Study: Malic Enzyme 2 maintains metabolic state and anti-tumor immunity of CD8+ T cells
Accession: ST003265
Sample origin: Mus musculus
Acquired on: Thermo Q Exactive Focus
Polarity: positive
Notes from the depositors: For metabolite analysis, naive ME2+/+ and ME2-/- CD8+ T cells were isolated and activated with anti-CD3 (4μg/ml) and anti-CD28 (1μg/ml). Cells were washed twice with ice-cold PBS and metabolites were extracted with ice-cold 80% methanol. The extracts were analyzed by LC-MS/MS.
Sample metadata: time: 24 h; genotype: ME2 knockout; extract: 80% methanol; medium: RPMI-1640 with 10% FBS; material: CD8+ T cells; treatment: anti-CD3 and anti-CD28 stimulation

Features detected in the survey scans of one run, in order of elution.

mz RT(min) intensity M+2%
274.274 5.37 3.8e5 -
382.441 5.45 7.8e5 -
142.134 5.46 1.4e5 -
383.444 5.53 2.4e5 -
872.577 5.59 2.7e5 -
652.411 5.62 1.2e5 -
102.091 5.66 1.7e5 -
219.057 5.68 2.5e6 -
876.573 5.77 1.7e5 -
202.180 5.83 2.2e6 -
259.129 5.88 1.4e5 -
332.331 5.89 4.3e5 -
419.552 5.98 6.1e5 -
104.107 6.00 1.6e6 -
79.230 6.00 5.3e5 -
124.087 6.07 3.5e5 -
731.400 6.20 1.3e5 -
553.539 6.24 1.8e5 -
792.573 6.30 1.5e5 -
604.065 6.32 4.1e5 -
179.040 6.36 2.0e6 -
874.553 6.36 1.4e5 -
309.326 6.36 1.3e5 -
79.452 6.38 4.3e5 -
907.412 6.38 2.0e5 -
794.569 6.41 1.4e5 -
875.575 6.50 2.3e5 -
449.049 6.50 1.7e5 -
281.295 6.51 2.1e5 -
710.570 6.51 1.5e5 -
258.279 6.56 3.4e5 -
909.409 6.56 2.7e5 -
97.076 6.58 1.7e5 -
603.066 6.59 3.0e5 -
908.078 6.62 2.1e5 -
871.578 6.64 2.1e5 -
79.230 6.65 5.9e5 -
287.044 6.65 5.2e5 -
819.074 6.65 4.0e5 -
713.566 6.65 3.6e5 -
874.074 6.67 1.8e6 -
312.547 6.67 3.0e5 -
879.067 6.67 2.9e5 -
716.562 6.68 1.9e5 -
732.732 6.70 1.4e5 -
870.079 6.71 5.9e5 -
823.068 6.73 1.9e5 -
876.071 6.74 1.2e6 -
365.550 6.74 2.9e5 -
739.569 6.74 1.9e5 -
708.074 6.74 1.8e5 -
363.553 6.74 1.5e5 -
870.579 6.74 1.2e5 -
873.577 6.76 2.9e5 -
818.407 6.76 1.5e5 -
872.076 6.77 1.5e6 -
880.066 6.77 1.2e5 -
875.072 6.79 1.6e6 -
289.041 6.79 2.0e5 -
171.084 6.79 1.6e5 -
394.049 6.79 1.4e5 -
607.060 6.82 8.2e5 -
715.563 6.82 2.8e5 -
200.237 6.82 1.4e5 -
170.081 6.83 1.8e6 -
878.068 6.83 4.4e5 -
152.071 6.83 3.2e5 -
366.549 6.83 2.4e5 -
912.072 6.83 1.3e5 -
717.560 6.83 1.1e5 -
416.556 6.85 2.3e5 -
877.069 6.88 7.4e5 -
714.546 6.90 3.0e5 -
551.560 6.90 1.8e5 -
230.248 6.91 1.6e6 -
554.556 6.91 2.0e5 -
231.251 6.97 2.6e5 -
202.180 7.02 7.0e5 -
910.075 7.03 2.5e5 -
742.564 7.03 1.5e5 -
553.557 7.17 2.3e5 -
793.570 7.21 1.5e5 -
712.568 7.23 3.6e5 -
245.113 7.23 1.8e5 -
341.045 7.31 2.4e5 -
104.107 7.32 1.5e6 -
445.055 7.32 5.5e5 -
878.546 7.35 1.5e5 -
821.736 7.35 1.4e5 -
392.052 7.37 1.9e5 -
730.734 7.37 1.5e5 -
202.216 7.38 1.4e5 -
314.544 7.38 1.2e5 -
310.550 7.40 2.0e5 -
703.575 7.41 2.2e6 11
104.107 7.41 1.5e6 -
554.538 7.41 2.7e5 -
908.743 7.41 2.4e5 -
701.559 7.43 1.6e6 -
421.549 7.43 2.5e5 -
875.550 7.43 1.7e5 -
555.554 7.43 1.3e5 -
716.062 7.44 1.6e6 -
417.555 7.44 4.9e5 -
664.058 7.44 2.5e5 -
911.406 7.44 1.5e5 -
330.337 7.44 1.2e5 -
713.547 7.46 2.1e5 -
819.739 7.46 1.6e5 -
611.054 7.46 1.4e5 -
508.376 7.46 1.2e5 -
336.053 7.47 9.7e5 -
869.081 7.47 2.8e5 -
717.542 7.47 2.6e5 -
738.570 7.52 1.5e5 -
730.069 7.52 1.2e5 -
446.053 7.53 1.5e6 -
395.047 7.53 2.3e5 -
723.052 7.53 2.2e5 -
689.559 7.53 1.6e5 -
605.063 7.55 8.0e5 -
418.553 7.55 6.6e5 -
420.550 7.55 5.1e5 -
609.057 7.55 4.6e5 -
714.565 7.55 3.4e5 -
557.053 7.55 3.2e5 -
549.064 7.55 3.2e5 -
358.368 7.55 2.6e5 -
711.569 7.55 2.6e5 -
675.544 7.56 6.1e5 11
339.048 7.56 5.5e5 -
720.054 7.56 1.7e5 -
342.044 7.58 6.5e5 -
552.559 7.58 2.4e5 -
910.740 7.58 1.9e5 -
313.546 7.58 1.9e5 -
167.093 7.58 1.6e5 -
906.746 7.58 1.3e5 -
311.548 7.59 3.2e5 -
252.069 7.59 3.0e5 -
367.547 7.59 1.8e5 -
558.051 7.59 1.5e5 -
760.586 7.59 1.2e5 -
608.059 7.61 4.8e5 -
673.528 7.61 2.0e5 -
873.075 7.63 1.8e6 -
444.056 7.63 1.2e6 -
871.078 7.63 1.0e6 -
497.060 7.63 7.2e5 -
874.576 7.63 2.8e5 -
556.535 7.63 2.3e5 -
879.545 7.63 1.3e5 -
606.062 7.64 7.2e5 -
337.051 7.64 3.0e5 -
782.570 7.64 1.9e5 -
552.060 7.66 2.2e6 -
177.043 7.66 2.1e6 -
551.062 7.66 1.6e6 -
181.038 7.66 7.2e5 -
721.055 7.66 7.1e5 -
821.070 7.66 3.3e5 -
450.048 7.66 3.2e5 -
274.274 7.66 1.9e5 -
389.056 7.66 1.7e5 -
422.547 7.66 1.2e5 -
179.040 7.67 2.2e6 -
554.057 7.67 2.0e6 -
340.047 7.67 1.7e6 -
707.076 7.67 1.2e6 -
550.063 7.67 9.1e5 -
448.050 7.67 8.9e5 -
79.230 7.67 6.3e5 -
79.008 7.67 5.1e5 -
79.452 7.67 5.0e5 -
391.053 7.67 4.6e5 -
447.052 7.67 4.5e5 -
393.050 7.67 4.1e5 -
503.051 7.67 3.4e5 -
364.552 7.67 2.6e5 -
78.786 7.67 2.4e5 -
79.341 7.67 1.4e5 -
79.119 7.67 1.4e5 -
555.056 7.69 1.2e6 -
499.057 7.69 9.5e5 79
202.180 7.69 6.4e5 -
662.061 7.69 4.4e5 -
326.378 7.69 2.1e5 -
817.077 7.69 1.7e5 -
579.560 7.69 1.3e5 -
666.055 7.69 1.2e5 -
283.050 7.70 5.1e5 -
100.112 7.72 8.3e5 -
79.673 7.72 2.7e5 -
885.550 7.72 1.3e5 -
553.059 7.73 2.2e6 -
338.050 7.73 2.1e6 -
285.047 7.73 8.4e5 -
625.519 7.73 6.2e5 -
658.067 7.73 6.0e5 99
627.535 7.73 5.6e5 -
902.575 7.73 3.6e5 -
442.059 7.73 3.6e5 -
904.591 7.73 3.4e5 -
656.070 7.73 3.3e5 -
443.058 7.73 1.9e5 -
887.563 7.73 1.4e5 -
340.394 7.73 1.4e5 -
505.048 7.73 1.3e5 -
332.331 7.75 5.3e5 -
368.425 7.75 3.3e5 -
116.071 7.75 2.9e5 -
344.041 7.75 1.7e5 -
324.147 7.75 1.5e5 -
599.503 7.76 5.8e5 -
304.300 7.78 1.0e6 -
876.556 7.78 3.2e5 27
312.362 7.78 1.6e5 -
298.347 7.78 1.6e5 -
859.533 7.78 1.5e5 -
555.536 7.79 2.7e5 -
412.321 7.79 1.3e5 -
480.345 7.81 9.2e5 -
578.418 7.81 4.8e5 -
600.402 7.81 3.0e5 -
284.331 7.81 1.9e5 -
242.284 7.81 1.8e5 -
466.329 7.82 5.3e5 -
576.402 7.82 1.8e5 -
314.342 7.82 1.7e5 -
214.253 7.84 1.5e6 -
572.371 7.84 1.2e6 -
248.237 7.84 1.0e6 -
353.145 7.84 8.0e5 -
552.403 7.84 4.7e5 -
357.347 7.84 1.9e5 -
574.388 7.84 1.8e5 -
557.533 7.84 1.7e5 -
526.293 7.84 1.6e5 -
464.314 7.84 1.2e5 -
550.387 7.85 1.8e6 -
570.355 7.85 6.4e5 -
538.387 7.85 5.5e5 -
568.340 7.85 5.1e5 -
502.293 7.85 2.4e5 -
344.228 7.85 1.2e5 -
544.339 7.87 1.7e6 -
548.371 7.87 1.7e6 -
438.298 7.87 9.5e5 -
281.095 7.87 4.3e5 -
716.543 7.87 3.1e5 -
538.423 7.87 2.9e5 -
536.371 7.87 2.8e5 -
228.268 7.87 2.7e5 -
552.541 7.87 1.2e5 -
546.355 7.88 2.0e6 -
329.316 7.88 1.2e6 -
86.060 7.88 6.9e5 -
268.263 7.88 3.1e5 -
181.999 7.88 2.6e5 -
495.063 7.88 2.5e5 -
735.993 7.88 1.7e5 -
876.572 7.88 1.3e5 -
520.340 7.90 1.7e6 -
510.392 7.90 1.4e6 -
718.023 7.90 5.4e5 -
184.073 7.90 3.2e5 -
101.071 7.90 3.2e5 -
715.544 7.90 3.0e5 -
732.000 7.90 2.0e5 -
343.005 7.90 1.9e5 -
538.162 7.90 1.8e5 -
388.254 7.90 1.7e5 -
402.357 7.90 1.6e5 -
200.237 7.90 1.5e5 -
508.376 7.91 1.5e6 -
518.322 7.91 1.5e6 -
480.308 7.91 5.0e5 -
508.340 7.91 4.8e5 -
183.996 7.91 2.9e5 -
504.306 7.91 2.2e5 -
478.329 7.91 1.9e5 -
432.280 7.91 1.8e5 -
341.305 7.91 1.6e5 -
506.360 7.91 1.5e5 -
285.290 7.91 1.4e5 -
494.324 7.93 2.3e6 20
230.248 7.93 2.8e5 -
537.165 7.93 2.4e5 -
724.014 7.93 1.4e5 -
313.273 7.93 1.2e5 -
454.293 7.94 1.8e6 -
240.232 7.94 2.7e5 -
468.345 7.94 2.7e5 -
345.003 7.94 1.7e5 -
751.597 7.94 1.3e5 -
341.008 7.94 1.3e5 -
468.308 7.96 1.6e6 -
301.285 7.96 8.2e5 -
440.313 7.96 3.3e5 -
733.996 7.98 1.7e5 -
454.329 7.98 1.6e5 -
102.128 7.99 5.7e5 -
414.300 7.99 1.5e5 -
476.306 7.99 1.4e5 -
712.549 8.01 1.3e5 -
720.020 8.05 4.4e5 -
570.282 8.05 1.8e5 -
524.298 8.08 1.9e5 -
79.230 8.10 5.3e5 -
526.314 8.10 3.9e5 -
137.046 8.10 1.6e5 -
716.027 8.11 4.3e5 -
124.087 8.11 2.4e5 -
361.274 8.13 3.2e5 -
121.040 8.13 1.7e5 -
621.303 8.13 1.6e5 -
202.180 8.16 1.8e6 -
714.029 8.16 2.3e5 -
268.104 8.16 2.1e5 -
139.050 8.17 2.7e5 -
583.324 8.17 2.7e5 -
601.335 8.17 1.8e5 -
518.317 8.19 1.3e5 -
290.002 8.19 1.1e5 -
722.017 8.22 2.5e5 -
90.526 8.22 2.0e5 -
202.180 8.23 2.2e6 -
115.957 8.23 8.1e5 -
146.980 8.23 6.5e5 -
562.343 8.23 4.0e5 -
168.961 8.23 3.7e5 -
540.330 8.23 2.3e5 -
144.982 8.25 1.5e6 -
174.994 8.25 4.6e5 -
132.984 8.25 3.0e5 -
170.958 8.25 2.8e5 -
198.010 8.25 2.2e5 -
176.992 8.25 1.6e5 -
156.984 8.26 2.0e6 33
584.356 8.26 4.7e5 -
117.954 8.26 2.4e5 -
114.066 8.28 2.1e6 -
606.370 8.28 5.4e5 -
133.968 8.28 2.0e5 -
628.383 8.31 6.4e5 -
121.966 8.31 2.0e5 -
159.051 8.31 1.5e5 -
87.092 8.33 8.8e5 -
650.396 8.33 8.0e5 -
118.123 8.33 4.5e5 -
672.409 8.34 8.2e5 -
694.422 8.34 6.2e5 -
130.159 8.34 5.5e5 -
173.916 8.34 3.3e5 -
175.913 8.34 2.0e5 -
148.043 8.34 1.3e5 -
74.096 8.36 2.2e6 -
80.948 8.36 1.3e6 -
716.435 8.36 4.6e5 -
82.945 8.36 4.2e5 -
308.762 8.36 2.7e5 -
101.071 8.36 2.6e5 -
97.076 8.36 2.2e5 -
192.845 8.36 2.1e5 -
250.804 8.36 2.1e5 -
190.848 8.36 1.9e5 -
196.865 8.36 1.7e5 -
310.760 8.36 1.6e5 -
248.807 8.36 1.5e5 -
138.906 8.36 1.5e5 -
96.922 8.37 3.2e5 -
161.024 8.37 3.2e5 -
256.821 8.37 2.3e5 -
254.824 8.37 1.9e5 -
198.862 8.37 1.8e5 -
498.310 8.37 1.6e5 -
136.062 8.37 1.5e5 -
112.896 8.37 1.3e5 -
483.635 8.37 1.3e5 -
302.196 8.37 1.2e5 -
258.818 8.37 1.2e5 -
274.896 8.37 1.2e5 -
98.919 8.37 1.2e5 -
738.449 8.39 2.9e5 -
454.110 8.39 2.3e5 -
152.022 8.39 1.7e5 -
136.048 8.40 3.0e5 -
291.044 8.40 2.1e5 -
107.967 8.42 2.5e5 -
131.118 8.42 2.4e5 -
512.986 8.42 2.1e5 -
527.661 8.42 1.9e5 -
760.462 8.42 1.8e5 -
528.180 8.45 1.1e6 6
353.117 8.45 9.0e5 5
309.127 8.45 2.7e5 -
542.337 8.45 2.1e5 -
550.162 8.47 2.8e5 -
172.119 8.47 1.7e5 -
557.012 8.47 1.4e5 -
